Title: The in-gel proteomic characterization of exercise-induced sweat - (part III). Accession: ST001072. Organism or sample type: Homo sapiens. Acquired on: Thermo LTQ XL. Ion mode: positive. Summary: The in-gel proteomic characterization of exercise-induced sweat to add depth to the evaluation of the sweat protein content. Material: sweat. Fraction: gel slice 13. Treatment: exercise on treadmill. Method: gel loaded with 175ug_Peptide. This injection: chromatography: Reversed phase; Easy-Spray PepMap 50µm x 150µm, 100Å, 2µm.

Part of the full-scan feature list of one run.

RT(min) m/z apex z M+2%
62.30 401.985 1.3e3 - -
62.33 374.904 1.4e3 - -
62.35 376.900 6.8e3 - -
62.35 417.034 1.9e3 - -
62.35 358.067 9.6e2 - -
62.41 428.841 1.5e3 - -
62.47 452.881 1.2e3 - -
62.52 356.894 1.3e3 - -
62.64 402.964 1.9e3 - -
62.67 369.123 1.5e3 - -
62.67 445.120 9.0e2 - -
62.67 368.845 8.8e2 - -
62.77 1521.906 1.2e3 - -
62.82 352.872 1.2e3 - -
62.88 359.788 8.7e2 - -
62.98 350.788 1.9e3 - -
63.18 374.854 1.1e3 - -
63.23 682.897 9.3e2 - -
63.23 357.073 8.0e2 - -
63.29 460.952 7.8e2 - -
63.38 452.806 1.1e3 - -
63.58 394.795 5.9e2 - -
63.59 492.804 5.3e2 - -
63.61 357.073 7.0e2 - -
63.65 362.026 8.1e2 - -
63.65 425.775 6.7e2 - -
63.72 366.849 7.4e2 - -
63.72 432.800 5.8e2 - -
63.82 378.841 7.2e2 - -
